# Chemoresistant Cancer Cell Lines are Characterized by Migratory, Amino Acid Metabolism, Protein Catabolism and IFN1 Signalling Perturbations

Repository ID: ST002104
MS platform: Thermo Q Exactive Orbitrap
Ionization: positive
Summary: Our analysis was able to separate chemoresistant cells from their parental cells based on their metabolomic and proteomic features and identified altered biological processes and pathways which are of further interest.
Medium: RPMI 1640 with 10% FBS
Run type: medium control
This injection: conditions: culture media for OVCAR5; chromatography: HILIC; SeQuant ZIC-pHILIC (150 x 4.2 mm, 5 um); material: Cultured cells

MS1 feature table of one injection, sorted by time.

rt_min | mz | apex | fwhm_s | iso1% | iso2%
28.09 | 156.0767 | 6.1e5 | 28 | - | -
28.11 | 112.0870 | 2.7e6 | 58 | - | -
28.13 | 136.0617 | 6.1e5 | 19 | - | -
28.14 | 132.1019 | 6.7e5 | 41 | - | -
28.16 | 340.7820 | 4.7e5 | 6 | - | -
28.19 | 118.0864 | 2.1e6 | 32 | - | -
28.20 | 500.7131 | 9.4e5 | 45 | - | -
28.20 | 133.9596 | 6.7e5 | 13 | - | -
28.22 | 175.1191 | 9.8e5 | 37 | - | -
28.22 | 105.9491 | 5.3e5 | 6 | - | -
28.23 | 145.0317 | 1.2e6 | 10 | - | -
28.23 | 250.0507 | 4.9e5 | 6 | - | -
28.25 | 144.9378 | 2.2e6 | 16 | - | -
28.25 | 224.1280 | 6.5e5 | 36 | - | -
28.26 | 146.9995 | 2.2e6 | 11 | - | -
28.26 | 106.9569 | 5.3e5 | 16 | - | -
28.28 | 453.3176 | 5.1e5 | 10 | - | -
28.29 | 215.0354 | 2.8e6 | 46 | - | -
28.29 | 387.2484 | 8.0e5 | 31 | - | -
28.29 | 394.8990 | 5.8e5 | 29 | - | -
28.29 | 145.0157 | 5.4e5 | 5 | - | -
28.31 | 217.0333 | 1.6e6 | 46 | - | -
28.31 | 414.7811 | 9.9e5 | 15 | - | -
28.31 | 342.7768 | 6.1e5 | 10 | - | -
28.37 | 212.0845 | 8.3e5 | 21 | - | -
28.37 | 132.9645 | 5.6e5 | 7 | - | -
28.40 | 724.5688 | 8.3e5 | 17 | - | -
28.41 | 391.2840 | 7.2e5 | 46 | - | -
28.43 | 146.9321 | 1.3e6 | 19 | - | -
28.43 | 303.9677 | 1.1e6 | 34 | - | -
28.43 | 305.9661 | 1.0e6 | 36 | - | -
28.43 | 340.2383 | 8.2e5 | 14 | - | -
28.43 | 212.1056 | 7.7e5 | 19 | - | -
28.48 | 144.9568 | 1.9e6 | 4 | - | -
28.49 | 498.4017 | 1.5e6 | 26 | - | -
28.51 | 146.9993 | 1.8e6 | 8 | - | -
28.54 | 148.9873 | 6.0e5 | 6 | - | -
28.55 | 153.8592 | 8.1e5 | 29 | - | -
28.60 | 289.0968 | 2.9e6 | 31 | - | -
28.60 | 515.2658 | 1.1e6 | 20 | - | -
28.60 | 420.7463 | 9.4e5 | 21 | - | -
28.60 | 120.9822 | 8.5e5 | 32 | - | -
28.60 | 342.7769 | 7.3e5 | 6 | - | -
28.61 | 419.0561 | 2.2e6 | 26 | - | -
28.61 | 145.0474 | 8.4e5 | 11 | - | -
28.63 | 146.9566 | 1.7e6 | 11 | - | -
28.64 | 421.0546 | 1.7e6 | 16 | - | -
28.64 | 453.8457 | 1.0e6 | 14 | - | -
28.64 | 326.8634 | 9.1e5 | 5 | - | -
28.64 | 144.9160 | 9.0e5 | 5 | - | -
28.66 | 246.8762 | 3.1e6 | 75 | - | -
28.66 | 331.8131 | 2.8e6 | 86 | - | -
28.66 | 326.8284 | 5.2e5 | 13 | - | -
28.67 | 226.9126 | 3.1e6 | 39 | - | -
28.67 | 144.9552 | 1.6e6 | 4 | - | -
28.70 | 104.9589 | 2.1e6 | 57 | - | -
28.70 | 701.4926 | 1.4e6 | 37 | - | -
28.70 | 333.1252 | 8.7e5 | 13 | - | -
28.73 | 147.0292 | 1.7e6 | 37 | - | -
28.75 | 144.9566 | 2.3e6 | 6 | - | -
28.75 | 145.0149 | 1.1e6 | 16 | - | -
28.76 | 144.9162 | 1.2e6 | 6 | - | -
28.76 | 420.7459 | 9.7e5 | 12 | - | -
28.78 | 315.8453 | 1.8e6 | 12 | - | -
28.83 | 105.9574 | 1.2e6 | 34 | - | -
28.84 | 146.9332 | 2.2e6 | 51 | - | -
28.84 | 106.9569 | 1.2e6 | 32 | - | -
28.87 | 144.9586 | 2.2e6 | 5 | - | -
28.87 | 129.9580 | 1.4e6 | 61 | - | -
28.87 | 153.8592 | 1.1e6 | 16 | - | -
28.89 | 322.8672 | 1.1e6 | 31 | - | -
28.90 | 242.7922 | 9.3e5 | 18 | - | -
28.90 | 414.7812 | 8.9e5 | 7 | - | -
28.93 | 120.9822 | 7.2e5 | 13 | - | -
28.95 | 476.3288 | 1.4e6 | 46 | - | -
28.95 | 92.0585 | 7.6e5 | 36 | - | -
28.98 | 146.9356 | 1.7e6 | 12 | - | -
28.98 | 233.8759 | 9.1e5 | 11 | - | -
28.99 | 131.9615 | 2.7e6 | 69 | - | -
28.99 | 291.0952 | 1.8e6 | 50 | - | -
28.99 | 313.8469 | 1.2e6 | 42 | - | -
28.99 | 270.9021 | 1.2e6 | 15 | - | -
28.99 | 342.7764 | 9.5e5 | 5 | - | -
29.01 | 233.9240 | 1.1e6 | 6 | - | -
29.01 | 105.9574 | 1.1e6 | 37 | - | -
29.01 | 453.8450 | 1.1e6 | 5 | - | -
29.04 | 147.0259 | 2.3e6 | 62 | - | -
29.04 | 337.8065 | 1.2e6 | 22 | - | -
29.04 | 214.0906 | 1.2e6 | 59 | - | -
29.07 | 130.9659 | 7.3e5 | 10 | - | -
29.07 | 326.8286 | 6.4e5 | 8 | - | -
29.10 | 151.0323 | 1.2e6 | 10 | - | -
29.10 | 426.7398 | 6.8e5 | 7 | - | -
29.13 | 121.9620 | 7.0e5 | 19 | - | -
29.15 | 144.1027 | 1.2e6 | 15 | - | -
29.16 | 374.7492 | 8.4e5 | 8 | - | -
29.18 | 212.8971 | 1.6e6 | 86 | - | -
29.22 | 106.9569 | 1.1e6 | 21 | - | -
29.22 | 145.0146 | 1.1e6 | 10 | - | -
29.25 | 147.0291 | 1.8e6 | 15 | - | -
29.31 | 513.6751 | 1.3e6 | 80 | - | -
29.31 | 317.8431 | 6.6e5 | 6 | - | -
29.33 | 146.9567 | 1.4e6 | 6 | - | -
29.34 | 133.9596 | 1.4e6 | 48 | - | -
29.34 | 506.7069 | 8.3e5 | 9 | - | -
29.39 | 147.0028 | 3.2e6 | 8 | - | -
29.39 | 210.8986 | 1.9e6 | 54 | - | -
29.40 | 335.8089 | 3.0e6 | 73 | - | -
29.43 | 383.2171 | 8.1e5 | 5 | - | -
29.45 | 128.9533 | 9.0e5 | 20 | - | -
29.46 | 276.9319 | 6.0e5 | 10 | - | -
29.48 | 424.7419 | 2.3e6 | 56 | - | -
29.48 | 453.8457 | 1.1e6 | 8 | - | -
29.49 | 233.9239 | 1.4e6 | 7 | - | -
29.49 | 326.8286 | 7.0e5 | 7 | - | -
29.51 | 329.8437 | 5.9e5 | 9 | - | -
29.54 | 144.9573 | 2.9e6 | 15 | - | -
29.54 | 146.9553 | 1.4e6 | 12 | - | -
29.56 | 146.9326 | 1.5e6 | 33 | - | -
29.59 | 145.0253 | 2.7e6 | 5 | - | -
29.59 | 144.1037 | 1.1e6 | 15 | - | -
29.59 | 391.2834 | 7.7e5 | 12 | - | -
29.60 | 422.7440 | 2.7e6 | 60 | - | -
29.60 | 195.1228 | 7.6e5 | 9 | - | -
29.60 | 92.0582 | 7.1e5 | 26 | - | -
29.62 | 106.9569 | 8.1e5 | 42 | - | -
29.63 | 373.2334 | 7.6e5 | 6 | - | -
29.63 | 387.2481 | 7.6e5 | 19 | - | -
29.66 | 426.7397 | 1.2e6 | 66 | - | -
29.68 | 498.4013 | 7.1e5 | 9 | - | -
29.69 | 272.2332 | 1.5e6 | 71 | - | -
29.71 | 144.9531 | 8.2e5 | 11 | - | -
29.72 | 146.9594 | 2.3e6 | 11 | - | -
29.74 | 133.9596 | 9.6e5 | 27 | - | -
29.74 | 400.2441 | 6.9e5 | 8 | - | -
29.75 | 145.8676 | 9.7e5 | 14 | - | -
29.77 | 146.9560 | 2.0e6 | 8 | - | -
29.81 | 147.0246 | 1.1e6 | 6 | - | -
29.81 | 383.2176 | 9.0e5 | 21 | - | -
29.83 | 144.1035 | 1.2e6 | 11 | - | -
29.84 | 224.9146 | 7.0e5 | 5 | - | -
29.87 | 145.0080 | 2.1e6 | 15 | - | -
29.87 | 146.9640 | 2.0e6 | 25 | - | -
29.87 | 420.7460 | 1.4e6 | 15 | - | -
29.87 | 147.0064 | 1.2e6 | 10 | - | -
29.89 | 331.1266 | 8.4e5 | 11 | - | -
29.92 | 132.9645 | 7.9e5 | 8 | - | -
29.95 | 195.1230 | 6.8e5 | 5 | - | -
29.98 | 240.7939 | 7.0e5 | 9 | - | -
30.00 | 144.9163 | 6.7e5 | 9 | - | -
30.01 | 146.9737 | 1.3e6 | 8 | - | -
30.03 | 340.7817 | 7.2e5 | 5 | - | -
30.03 | 337.8067 | 7.1e5 | 40 | - | -
30.04 | 391.2838 | 7.0e5 | 13 | - | -
30.07 | 147.0031 | 2.4e6 | 6 | - | -
30.07 | 147.0273 | 1.2e6 | 25 | - | -
30.07 | 472.3756 | 8.2e5 | 15 | - | -
30.07 | 233.9601 | 6.8e5 | 4 | - | -
30.07 | 276.7277 | 6.7e5 | 12 | - | -
30.07 | 340.2811 | 6.2e5 | 6 | - | -
30.09 | 145.0283 | 2.7e6 | 22 | - | -
30.12 | 229.1817 | 6.0e5 | 5 | - | -
30.13 | 146.9337 | 1.2e6 | 31 | - | -
30.15 | 326.8230 | 7.9e5 | 34 | - | -
30.16 | 145.0250 | 1.8e6 | 5 | - | -
30.19 | 187.9989 | 5.4e5 | 8 | - | -
30.21 | 515.6729 | 5.9e5 | 9 | - | -
30.21 | 194.8941 | 5.5e5 | 19 | - | -
30.22 | 373.2331 | 6.7e5 | 12 | - | -
30.22 | 212.1055 | 6.2e5 | 10 | - | -
30.22 | 595.6415 | 6.0e5 | 7 | - | -
30.25 | 276.7280 | 7.6e5 | 9 | - | -
30.28 | 505.7130 | 5.9e5 | 23 | - | -
30.28 | 92.0584 | 5.2e5 | 50 | - | -
30.30 | 144.9371 | 2.6e6 | 18 | - | -
30.30 | 146.9610 | 2.0e6 | 10 | - | -
30.30 | 235.9375 | 1.2e6 | 15 | - | -
30.30 | 233.9241 | 1.2e6 | 7 | - | -
30.30 | 287.8149 | 5.9e5 | 10 | - | -
30.31 | 235.9221 | 1.3e6 | 8 | - | -
30.31 | 146.9315 | 9.4e5 | 6 | - | -
30.33 | 356.2790 | 6.9e5 | 19 | - | -
30.34 | 233.9536 | 7.4e5 | 7 | - | -
30.34 | 235.8675 | 6.6e5 | 6 | - | -
30.34 | 233.8700 | 5.7e5 | 6 | - | -
30.36 | 147.0003 | 2.8e6 | 15 | - | -
30.36 | 146.9642 | 1.7e6 | 26 | - | -
30.40 | 146.9865 | 2.7e6 | 14 | - | -
30.40 | 391.2838 | 7.6e5 | 54 | - | -
30.48 | 229.1812 | 6.5e5 | 12 | - | -
30.48 | 508.7062 | 6.5e5 | 10 | - | -
30.50 | 146.9356 | 7.1e5 | 8 | - | -
30.51 | 144.9386 | 2.1e6 | 12 | - | -
30.54 | 146.9595 | 2.0e6 | 9 | - | -
30.54 | 503.7139 | 7.1e5 | 26 | - | -
30.56 | 421.0548 | 8.1e5 | 13 | - | -
30.59 | 106.9569 | 5.5e5 | 15 | - | -
30.60 | 340.2812 | 7.4e5 | 34 | - | -
30.62 | 147.0026 | 2.7e6 | 5 | - | -
30.62 | 419.0559 | 6.6e5 | 25 | - | -
30.63 | 279.1589 | 7.3e5 | 11 | - | -
30.63 | 133.9597 | 4.8e5 | 9 | - | -
30.65 | 144.9347 | 2.3e6 | 31 | - | -
30.65 | 426.7402 | 6.4e5 | 5 | - | -
30.66 | 145.0254 | 1.9e6 | 5 | - | -
30.66 | 472.3765 | 9.1e5 | 38 | - | -
30.69 | 329.8444 | 6.9e5 | 24 | - | -
30.71 | 104.0705 | 5.2e5 | 23 | - | -
30.72 | 233.9532 | 6.8e5 | 5 | - | -
30.72 | 235.9514 | 5.8e5 | 6 | - | -
30.74 | 145.0290 | 2.2e6 | 28 | - | -
30.74 | 129.9578 | 5.2e5 | 5 | - | -
30.75 | 233.8702 | 5.9e5 | 5 | - | -
30.77 | 421.0544 | 6.3e5 | 8 | - | -
30.78 | 146.9353 | 8.8e5 | 16 | - | -
30.78 | 145.8694 | 8.7e5 | 36 | - | -
30.78 | 144.1027 | 8.6e5 | 18 | - | -
30.78 | 209.1650 | 6.3e5 | 5 | - | -
30.80 | 426.7396 | 8.8e5 | 50 | - | -
30.81 | 235.9374 | 9.2e5 | 5 | - | -
30.81 | 289.0973 | 4.9e5 | 9 | - | -
30.81 | 133.9596 | 4.9e5 | 8 | - | -
30.83 | 147.0285 | 9.5e5 | 10 | - | -
30.84 | 233.9596 | 8.8e5 | 10 | - | -
30.86 | 418.7772 | 6.3e5 | 20 | - | -
30.86 | 106.0864 | 4.7e5 | 16 | - | -
30.87 | 147.0029 | 2.8e6 | 10 | - | -
30.87 | 146.9598 | 2.0e6 | 14 | - | -
30.87 | 331.2538 | 6.8e5 | 23 | - | -
30.89 | 212.1056 | 5.7e5 | 25 | - | -
30.92 | 106.9569 | 4.8e5 | 9 | - | -
30.92 | 680.5679 | 4.7e5 | 10 | - | -
30.95 | 419.7725 | 8.8e5 | 56 | - | -
30.95 | 146.9356 | 8.7e5 | 6 | - | -
30.95 | 599.4013 | 6.5e5 | 10 | - | -
30.95 | 114.0913 | 4.7e5 | 9 | - | -
30.97 | 331.7235 | 5.4e5 | 10 | - | -
30.98 | 503.7135 | 7.9e5 | 10 | - | -
30.98 | 505.7125 | 7.5e5 | 40 | - | -
30.98 | 589.6452 | 5.3e5 | 6 | - | -
30.98 | 501.7159 | 5.0e5 | 7 | - | -
30.98 | 105.9574 | 4.9e5 | 9 | - | -
31.00 | 144.1031 | 7.9e5 | 31 | - | -
31.00 | 340.2811 | 7.7e5 | 11 | - | -
31.03 | 145.0080 | 1.2e6 | 7 | - | -
31.03 | 276.7274 | 8.8e5 | 30 | - | -
31.03 | 209.1649 | 5.7e5 | 11 | - | -
31.04 | 233.9239 | 9.2e5 | 9 | - | -
31.06 | 147.0002 | 1.9e6 | 12 | - | -
31.09 | 144.9664 | 3.1e6 | 11 | - | -
31.09 | 146.9643 | 1.2e6 | 14 | - | -
31.09 | 419.0559 | 7.6e5 | 16 | - | -
31.09 | 194.8940 | 4.8e5 | 6 | - | -
31.12 | 224.1279 | 5.8e5 | 16 | - | -
31.12 | 289.0969 | 5.7e5 | 28 | - | -
31.13 | 144.9595 | 3.1e6 | 7 | - | -
31.15 | 351.7514 | 7.3e5 | 5 | - | -
31.16 | 287.8150 | 6.6e5 | 24 | - | -
31.16 | 279.1586 | 6.4e5 | 23 | - | -
31.18 | 147.0298 | 7.4e5 | 11 | - | -
31.18 | 171.1489 | 6.0e5 | 8 | - | -
31.19 | 92.0585 | 5.0e5 | 15 | - | -
31.19 | 192.1385 | 4.7e5 | 8 | - | -
31.21 | 340.7388 | 6.0e5 | 15 | - | -
31.22 | 145.0267 | 2.0e6 | 5 | - | -
31.24 | 421.0548 | 7.0e5 | 16 | - | -
31.24 | 240.7938 | 6.9e5 | 77 | - | -
31.24 | 233.9463 | 5.2e5 | 5 | - | -
31.25 | 215.0353 | 7.5e5 | 31 | - | -
31.28 | 144.9559 | 1.1e6 | 6 | - | -
31.28 | 326.8232 | 7.0e5 | 7 | - | -
31.30 | 147.0037 | 2.4e6 | 12 | - | -
31.30 | 146.9599 | 2.3e6 | 7 | - | -
31.30 | 233.9559 | 7.5e5 | 7 | - | -
31.30 | 515.6736 | 6.7e5 | 12 | - | -
31.30 | 329.8447 | 5.8e5 | 25 | - | -
31.31 | 100.1120 | 4.7e5 | 8 | - | -
31.33 | 331.2539 | 5.4e5 | 9 | - | -
31.34 | 145.8698 | 6.5e5 | 9 | - | -
31.36 | 145.0079 | 1.7e6 | 7 | - | -
31.37 | 340.7822 | 7.5e5 | 16 | - | -
31.37 | 232.1905 | 6.1e5 | 17 | - | -
31.39 | 599.4016 | 8.0e5 | 17 | - | -
31.39 | 227.1874 | 6.1e5 | 10 | - | -
31.41 | 145.0010 | 2.8e6 | 10 | - | -
31.42 | 146.9961 | 1.9e6 | 35 | - | -
31.42 | 147.0290 | 7.8e5 | 12 | - | -
31.44 | 146.9593 | 2.0e6 | 6 | - | -
31.44 | 233.8753 | 7.4e5 | 6 | - | -
31.44 | 235.8736 | 6.4e5 | 10 | - | -
31.44 | 461.6844 | 4.9e5 | 5 | - | -
31.48 | 229.1811 | 7.5e5 | 50 | - | -
31.50 | 212.0846 | 5.8e5 | 9 | - | -
31.56 | 233.9388 | 9.9e5 | 26 | - | -
31.56 | 209.1649 | 5.7e5 | 11 | - | -
31.57 | 421.0543 | 5.7e5 | 14 | - | -
31.59 | 326.8287 | 6.4e5 | 7 | - | -
31.62 | 326.8232 | 7.3e5 | 14 | - | -
31.62 | 376.7479 | 5.6e5 | 8 | - | -
31.63 | 331.2537 | 6.7e5 | 18 | - | -
31.65 | 351.7519 | 8.2e5 | 29 | - | -
31.65 | 232.1904 | 5.3e5 | 7 | - | -
31.66 | 599.4016 | 5.5e5 | 9 | - | -
31.69 | 144.9628 | 3.2e6 | 7 | - | -
31.69 | 106.9570 | 5.7e5 | 34 | - | -
31.71 | 329.8447 | 5.5e5 | 19 | - | -
31.71 | 145.0473 | 5.4e5 | 17 | - | -
31.74 | 426.7396 | 7.3e5 | 10 | - | -
31.74 | 419.0564 | 5.7e5 | 6 | - | -
31.74 | 224.1280 | 5.2e5 | 9 | - | -
31.75 | 147.0032 | 1.8e6 | 4 | - | -
31.75 | 209.1646 | 5.7e5 | 12 | - | -
31.81 | 145.0096 | 8.5e5 | 8 | - | -
31.86 | 168.0686 | 5.5e5 | 13 | - | -
31.90 | 331.2544 | 6.4e5 | 5 | - | -
